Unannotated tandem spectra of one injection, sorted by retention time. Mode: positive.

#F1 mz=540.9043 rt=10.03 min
Major [>20%] at m/z 200.9496,226.9468.
Moderate [5-20%] at m/z 129.9929,158.9630,174.9594,175.9638,201.9574,225.0562,251.1309,266.0073,302.1668,319.3422,323.1554,330.1804,349.2607,434.8957,447.2761,524.2812.

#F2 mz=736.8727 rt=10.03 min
Major [>20%] at m/z 158.9657,226.9498,362.9231,430.9124,472.9084,566.8920,702.8578.
Moderate [5-20%] at m/z 227.9604,242.9357,294.9283,365.9548,378.9054,394.8896,464.8455,500.8972,600.5079,651.8500,688.7416.

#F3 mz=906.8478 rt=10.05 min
Major [>20%] at m/z 158.9619,226.9497,362.9297,430.9150,498.9028,566.8929,702.8729.
Moderate [5-20%] at m/z 125.0181,226.8668,428.8462,462.8837,490.8740,501.8970,598.4582,608.8636,694.8419,730.3384,739.1532.

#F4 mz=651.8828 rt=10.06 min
Major [>20%] at m/z 226.9493,242.9272,243.9398,315.1461.
Moderate [5-20%] at m/z 129.9864,159.0068,175.9538,191.0617,243.0791,248.2509,265.9583,295.1822,342.8826,378.9181,430.9383,435.1665,452.9565,537.9137.

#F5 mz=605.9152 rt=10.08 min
Major [>20%] at m/z 200.9534,336.9247.
Moderate [5-20%] at m/z 129.9846,158.9651,164.9211,190.9192,197.9747,223.1329,226.9510,249.1870,263.0923,265.9644,322.2064,333.9432,367.2526,375.2208,467.1829,469.3250.

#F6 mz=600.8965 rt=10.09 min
Major [>20%] at m/z 226.9514,294.9449,362.9281,430.9175.
Moderate [5-20%] at m/z 158.9746,200.9501,228.9570,328.8955,336.8299,352.8986,353.2651,396.8813,397.8900,398.8871,433.1445,531.4679,577.7125,598.6548.

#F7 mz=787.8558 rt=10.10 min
Major [>20%] at m/z 226.9516,242.9273,243.9455,244.9924,336.9220,362.9289,378.9069,446.9049,472.9049,514.9312,608.8839,745.4307.
Moderate [5-20%] at m/z 227.9515,367.1161,380.9464,430.9195,514.8927,657.5154.

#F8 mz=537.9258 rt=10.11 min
Major [>20%] at m/z 129.9859,200.9515,226.9430,265.9684.
Moderate [5-20%] at m/z 158.9638,175.9547,201.9534,243.9593,262.9122,268.9651,281.1440,299.3081,337.1814,340.9524,381.8002,497.2689,502.2698,536.3761.

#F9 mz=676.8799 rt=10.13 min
Major [>20%] at m/z 200.9530,226.9502,265.9597,336.9262,349.2757,401.9261,404.9184,469.9251,472.8977,540.8926,541.8799.
Moderate [5-20%] at m/z 124.0849,268.9564,294.9432,405.9119,430.9225,568.9315,611.3592.

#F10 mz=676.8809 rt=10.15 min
Major [>20%] at m/z 158.9585,200.9499,226.9489,270.9770,336.9274,404.9123,430.9130,472.9004.
Moderate [5-20%] at m/z 140.0692,265.9596,378.8891,388.8591,402.9445,405.0085,526.9448,583.8806,583.9130,632.3601.

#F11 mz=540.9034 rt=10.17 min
Major [>20%] at m/z 200.9503.
Moderate [5-20%] at m/z 158.9638,169.8898,177.1592,179.1275,184.8866,201.9594,205.1062,226.9463,264.1992,265.9559,270.9216,270.9773,281.0483,310.9304,362.9458,420.2623,507.2469.

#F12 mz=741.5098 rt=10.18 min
Major [>20%] at m/z 200.9506,207.0976,226.9517,265.9619,336.9258,362.9435,404.9168,430.9177,472.9038,514.9000.
Moderate [5-20%] at m/z 135.0050,226.9022,252.1665,268.9531,291.2011,369.1982,470.3025,484.2984.

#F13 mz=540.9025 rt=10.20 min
Major [>20%] at m/z 200.9512,201.9536.
Moderate [5-20%] at m/z 106.9630,129.9869,132.9825,134.9994,142.9318,158.9638,159.9691,179.1783,197.9720,216.9178,226.9568,243.9462,369.2980,374.1443,538.5869,539.3492.

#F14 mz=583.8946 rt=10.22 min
Major [>20%] at m/z 158.9607,174.9403,200.9568,226.9512,242.9358,243.9427,325.3253,379.9270.
Moderate [5-20%] at m/z 123.0413,175.0499,175.9606,240.9032,291.9400,336.9481,343.1267,347.1977,404.9155,515.3271.

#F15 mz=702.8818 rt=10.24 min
Major [>20%] at m/z 226.9501,362.9234.
Moderate [5-20%] at m/z 158.9617,227.9536,294.9366,430.9142,498.8980.
Minor [<5%] at m/z 117.9959,226.9165,226.9870,239.9539,300.9736,344.2308,353.2620,363.9319,534.3439,566.8856,655.8761.

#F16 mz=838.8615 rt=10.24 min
Major [>20%] at m/z 226.9492,294.9390,362.9274,430.9143,498.9094,566.8819.
Moderate [5-20%] at m/z 158.9603,159.1163,216.9316,227.9476,265.9630,363.9228,404.9122,431.9346,475.0909,499.9150,634.8745,637.2939.

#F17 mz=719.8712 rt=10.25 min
Major [>20%] at m/z 158.9627,226.9488,243.9391,336.9277,362.9160,378.9108,379.9176,447.8958,651.2990.
Moderate [5-20%] at m/z 106.9514,227.9467,308.8938,311.9282,430.9138,524.8587,540.8641,649.4576,655.0405.

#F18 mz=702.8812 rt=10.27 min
Major [>20%] at m/z 158.9641,226.9503,294.9382,362.9254.
Moderate [5-20%] at m/z 227.9536,228.9520,358.1530,430.9118,498.8964.
Minor [<5%] at m/z 129.9834,140.9727,336.9256,362.8272,391.3082,436.8683,497.3611,545.2749,566.8962.

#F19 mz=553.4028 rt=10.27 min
Major [>20%] at m/z 313.1788.
Moderate [5-20%] at m/z 197.9702,263.2354,314.1821.
Minor [<5%] at m/z 129.9880,145.9618,213.0361,219.1357,243.9411,284.8135,294.9276,312.1800,313.2268,315.1789,343.1240,519.8055,550.3849,551.3492.

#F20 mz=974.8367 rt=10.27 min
Major [>20%] at m/z 226.9476,294.9378,362.9259,363.9274,430.9125,498.9032,566.8899,634.8868,695.6042,702.8707.
Moderate [5-20%] at m/z 219.0974,500.9138,567.8924,567.9309,627.8837,635.8815,774.2609,906.8220.

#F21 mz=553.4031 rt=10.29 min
Major [>20%] at m/z 313.1803.
Moderate [5-20%] at m/z 158.9628,200.9512,226.9491,263.1978,314.1852.
Minor [<5%] at m/z 144.9901,174.0761,216.9200,265.9610,282.9333,312.1668,315.1701,315.1931,342.1562,344.3169,474.3511,551.3613.

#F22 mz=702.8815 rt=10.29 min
Major [>20%] at m/z 226.9508,294.9386,362.9245.
Moderate [5-20%] at m/z 158.9632,228.9505,363.9335,430.9142.
Minor [<5%] at m/z 200.9434,227.9523,252.1508,268.9630,431.9129,431.9419,463.2681,465.2215,498.8908,553.3743,699.5303.

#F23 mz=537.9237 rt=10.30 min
Major [>20%] at m/z 129.9851,158.9613,200.9513,265.9623.
Moderate [5-20%] at m/z 128.9535,142.9389,143.9471,173.0745,201.8500,205.0835,221.9709,226.9563,235.0535,268.9336,450.4007,479.3011,535.3279,535.9156.

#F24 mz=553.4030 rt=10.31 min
Major [>20%] at m/z 226.9494,313.1786,314.1820.
Moderate [5-20%] at m/z 158.9639,159.9732,200.9500,227.9606,263.1931,264.1980,274.1566,313.2658,314.1447,316.1869,365.2796,496.3355,516.8232,550.6874,551.3436.

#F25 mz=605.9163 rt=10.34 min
Major [>20%] at m/z 129.9829,164.9187,200.9492,226.9508,265.9574,336.9273.
Moderate [5-20%] at m/z 128.9504,158.9613,197.9711,210.9316,221.9664,235.1282,267.9633,330.8477,335.1696,369.1920,375.9491,521.2521.

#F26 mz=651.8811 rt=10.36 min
Major [>20%] at m/z 158.9617,200.9521,226.9469,401.9320.
Moderate [5-20%] at m/z 90.9743,161.1756,176.0284,215.9994,221.1602,242.9170,243.9460,263.2275,310.9290,311.9252,336.9161,362.9224,380.0345,382.2530.

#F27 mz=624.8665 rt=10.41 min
Major [>20%] at m/z 200.9496,216.9229,226.9496.
Moderate [5-20%] at m/z 201.9494,229.7355,247.1358,265.9528,268.9376,284.9862,336.9115,337.1100,340.0103,342.8603,352.8974,384.2947,419.0523,465.0483,608.8633.

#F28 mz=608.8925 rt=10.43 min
Major [>20%] at m/z 200.9518,226.9519.
Moderate [5-20%] at m/z 81.9440,129.9858,134.9994,158.9645,201.9570,265.9605,268.3002,284.2632,294.9279,327.1959,328.2480,337.9313,344.2422,378.9125,446.9008,516.8563.

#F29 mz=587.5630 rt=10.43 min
Major [>20%] at m/z 141.9884,158.9659,160.1197,175.9486,200.1566,200.9558,226.9489,265.9602,282.9762,284.9885,317.9242,333.2791,338.9345,343.1427,362.9526,446.9176,519.3387,545.2847.

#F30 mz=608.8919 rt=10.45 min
Major [>20%] at m/z 138.0327,158.9624,164.9152,200.9514,226.9511,295.1098,336.9286,362.9273,404.9153,430.9183,472.9036.
Moderate [5-20%] at m/z 268.9571,337.9261,338.9354,520.3021,542.1445,543.4010,582.8682.

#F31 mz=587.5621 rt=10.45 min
Major [>20%] at m/z 158.9656,200.9503,216.9208,226.9497,233.2264,265.9622,336.9323,520.2703,529.4485.
Moderate [5-20%] at m/z 90.9770,176.9369,227.9589,246.9321,268.9631,358.8778,362.9347,552.3076,556.8538.

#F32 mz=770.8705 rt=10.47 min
Major [>20%] at m/z 226.9503,362.9251,430.9140,498.9013,566.8857.
Moderate [5-20%] at m/z 158.9639,242.9260,251.1306,256.0206,294.9398,363.9229,431.9219,432.9167,500.9044,571.1354,604.3906,634.8806,702.8667.

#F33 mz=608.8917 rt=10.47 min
Major [>20%] at m/z 158.9624,200.9496,226.9527,265.9589,294.9348,333.9492,336.9260,337.9351,498.9076,540.9344.
Moderate [5-20%] at m/z 164.9257,362.9440,378.8933,404.9151,447.8944,472.9020,514.9127,568.4418.

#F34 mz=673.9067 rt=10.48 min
Major [>20%] at m/z 200.9500,226.9486,265.9594,336.9251,404.9164.
Moderate [5-20%] at m/z 151.1454,158.9621,164.9152,264.8980,303.2225,369.9016,378.9178,447.9239,536.3478,604.3906,660.8355,671.4322,671.4697.

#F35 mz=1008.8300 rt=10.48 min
Major [>20%] at m/z 226.9497,362.9189,430.9135,906.8408.
Moderate [5-20%] at m/z 242.9260,335.2149,536.9517,566.8889,630.9651,634.8956,734.8362,742.8936,782.6855,804.0765,804.8159,873.1698,875.4177,1006.7640.

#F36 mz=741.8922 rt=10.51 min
Major [>20%] at m/z 226.9512,265.9600,336.9289,362.9325,401.9422,430.9089,469.9261,676.6268.
Moderate [5-20%] at m/z 151.1336,264.2707,268.9371,333.9380,366.8925,404.9195,472.9087,535.3495,654.9719,705.8537.

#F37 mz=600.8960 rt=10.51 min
Major [>20%] at m/z 158.9598,226.9517,362.9264,430.9190,498.9030.
Moderate [5-20%] at m/z 132.9871,195.0961,200.9520,288.2069,294.9446,297.0002,391.9044,437.1779,447.9041,465.1337,563.8264,566.8839,598.8876.

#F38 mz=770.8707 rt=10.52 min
Major [>20%] at m/z 226.9505,362.9262,430.9160.
Moderate [5-20%] at m/z 158.9623,216.9213,227.9538,228.9552,265.9629,294.9414,394.8461,431.9119,442.8859,498.9057,499.9108,566.8945,634.8821,680.8385,734.4701.

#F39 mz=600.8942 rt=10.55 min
Major [>20%] at m/z 158.9602,226.9483,362.9236,430.9132.
Moderate [5-20%] at m/z 163.1402,164.9270,243.9406,265.9600,362.9630,431.9005,432.9163,462.8845,498.9057,533.3313,566.9058,570.8561,597.4804,598.4976.

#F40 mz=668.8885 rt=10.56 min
Major [>20%] at m/z 226.9488,294.9340,336.9252,362.9240,430.9069,498.8951,566.8923.
Moderate [5-20%] at m/z 90.9724,242.9192,265.9633,301.0552,363.9106,455.1657,462.8662,490.8603,570.0624,600.5099,634.8731.

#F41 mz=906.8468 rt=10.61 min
Major [>20%] at m/z 226.9491,362.9279,430.9117,498.9022,566.8845.
Moderate [5-20%] at m/z 158.9633,227.9495,235.1235,294.9391,430.9980,431.9135,499.9014,567.0624,634.8805,636.9489,702.8598,713.6625,877.8227.

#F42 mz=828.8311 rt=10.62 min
Major [>20%] at m/z 150.1254,158.9631,226.9504,294.9317,336.9226,352.9072,354.8930,409.1452,420.8810,421.8971,430.9093,760.9193.
Moderate [5-20%] at m/z 164.1415,200.9545,362.9348,498.9015,776.8399,825.5600.

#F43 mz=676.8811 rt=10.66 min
Major [>20%] at m/z 226.9516,265.9643,336.9266,404.9164,472.9058.
Moderate [5-20%] at m/z 132.8779,150.1259,197.9797,200.9529,242.9254,270.9786,294.9430,362.9350,430.9226,457.2941,472.9579,582.8885,642.4161.

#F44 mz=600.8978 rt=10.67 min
Major [>20%] at m/z 158.9666,200.9507,226.9525,326.8946,336.9351,362.9306,430.9195,431.9274,566.8941.
Moderate [5-20%] at m/z 294.9412,299.0363,346.9615,363.9218,370.2039,395.9165,427.0741,586.8772,599.3188.

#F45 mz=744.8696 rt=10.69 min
Major [>20%] at m/z 226.9528,265.9590,336.9249,362.9232,378.9125,404.9163,469.9227,472.9045,473.9138,537.9235,540.8860.
Moderate [5-20%] at m/z 235.1323,337.9313,430.9223,580.8996,583.8905,608.8776,719.8769.

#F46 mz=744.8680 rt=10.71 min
Major [>20%] at m/z 226.9480,242.9284,294.9300,336.0228,336.9269,362.9243,381.2856,404.9110,430.9131,432.9231,469.9160,472.9008,498.9177,515.9011,537.9107,540.8785,608.8883.
Moderate [5-20%] at m/z 610.8586.

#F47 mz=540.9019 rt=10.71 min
Major [>20%] at m/z 129.9903,158.9620,200.9492,226.9512,265.9590.
Moderate [5-20%] at m/z 130.9867,135.0012,150.0920,175.9522,227.9543,228.9525,270.9756,292.9612,313.0200,353.1674,362.9246,403.3106,539.3287.

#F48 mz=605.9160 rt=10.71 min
Major [>20%] at m/z 200.9492,226.9494,265.9586.
Moderate [5-20%] at m/z 129.9843,172.1138,242.9218,281.1667,294.9471,307.1708,326.9030,336.9228,362.9178,375.2434,394.2019,404.9029,431.1618,537.3124,539.3566.

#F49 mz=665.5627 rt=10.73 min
Major [>20%] at m/z 158.9622,226.9493,362.9235,430.9100,488.8805.
Moderate [5-20%] at m/z 74.8948,129.9858,191.9448,200.8949,216.9230,219.9645,227.2316,284.9145,294.9454,336.9222,377.0204,566.8671,648.4056.

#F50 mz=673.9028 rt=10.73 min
Major [>20%] at m/z 200.9499,226.9489,265.9600,336.9244.
Moderate [5-20%] at m/z 129.9851,149.0193,158.9608,244.9681,311.8990,333.9475,337.9312,347.2137,362.9791,391.3084,404.9182,420.8899,535.4951,590.9665.

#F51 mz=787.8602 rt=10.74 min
Major [>20%] at m/z 158.9649,226.9504,362.9286,725.6041.
Moderate [5-20%] at m/z 227.9461,242.9182,311.9266,347.0134,378.9124,401.9225,430.9059,446.8853,469.9286,472.9048,498.9003,627.8591,634.8731,652.4333.

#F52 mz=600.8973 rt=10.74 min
Major [>20%] at m/z 90.9767,158.9609,226.9484,294.9367,326.8912,362.9233,430.9148.
Moderate [5-20%] at m/z 157.1019,200.9429,227.9587,243.9413,336.9316,465.2308,498.9051,502.8896,503.8850,531.0784,598.3969.

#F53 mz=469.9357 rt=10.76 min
Major [>20%] at m/z 129.9861,197.9706,200.9496,226.9492,265.9592.
Moderate [5-20%] at m/z 127.1311,158.9592,159.1613,218.0879,230.0660,266.9777,295.1562,336.9508,337.1919,352.9550,427.2539,431.2577,467.5638.

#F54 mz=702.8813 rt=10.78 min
Major [>20%] at m/z 226.9501,362.9253.
Moderate [5-20%] at m/z 158.9628,227.9509,294.9407,430.9110.
Minor [<5%] at m/z 216.9303,226.9826,363.9255,421.3351,430.9982,436.3530,436.8853,498.9035,526.9404,636.4240,637.3964,699.9606.

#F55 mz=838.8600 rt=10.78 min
Major [>20%] at m/z 158.9639,226.9503,362.9239,430.9149.
Moderate [5-20%] at m/z 161.0958,227.9549,294.9383,336.9588,364.9286,431.8932,431.9218,495.3795,498.9005,566.8910,573.1869,635.8735,665.5452,667.5234.

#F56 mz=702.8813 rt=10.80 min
Major [>20%] at m/z 226.9496,362.9243.
Moderate [5-20%] at m/z 158.9614,227.9501,294.9350,430.9070.
Minor [<5%] at m/z 207.1340,226.8803,265.9544,336.9179,363.9229,364.9164,498.8983,561.1519,568.8960,634.4277,636.4092,637.4067.

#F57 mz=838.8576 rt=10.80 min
Major [>20%] at m/z 158.9597,226.9498,362.9248,430.9147,498.9009.
Moderate [5-20%] at m/z 227.9526,228.9444,279.3381,294.9355,363.9310,404.9038,406.9528,431.9141,432.9153,566.8905,624.8446,634.8693,702.8603.

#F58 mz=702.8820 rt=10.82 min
Major [>20%] at m/z 226.9496,362.9245.
Moderate [5-20%] at m/z 158.9641,227.9517,294.9368,430.9133.
Minor [<5%] at m/z 226.9859,284.8999,310.0903,363.9377,364.9217,431.9132,479.2326,498.9003,499.8927,565.4586,566.8879,620.4880.

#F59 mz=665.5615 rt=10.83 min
Major [>20%] at m/z 226.9505,336.9173,362.9277.
Moderate [5-20%] at m/z 90.9764,158.9652,227.9483,255.9271,297.9867,301.2007,326.9066,352.8864,353.8993,365.2639,378.9885,430.8964,430.9265,553.3474,608.8829.

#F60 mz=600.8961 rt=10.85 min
Major [>20%] at m/z 158.9605,226.9492,294.9333,362.9240,430.9117,566.8864.
Moderate [5-20%] at m/z 122.9803,129.9875,264.9582,294.1920,328.8963,396.8813,448.8951,463.1277,498.8863,541.3806,566.7982,599.3407.

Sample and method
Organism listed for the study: Scleractinia
Mass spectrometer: maXis
Preparation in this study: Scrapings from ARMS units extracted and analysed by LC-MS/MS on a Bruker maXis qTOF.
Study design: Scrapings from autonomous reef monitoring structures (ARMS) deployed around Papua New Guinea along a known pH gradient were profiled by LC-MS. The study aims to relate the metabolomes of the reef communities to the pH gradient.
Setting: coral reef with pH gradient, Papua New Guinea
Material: ARMS unit scrapings
Method: maXis qTOF LC-MS
Project: Papua New Guinea pH gradient ARMS
MassIVE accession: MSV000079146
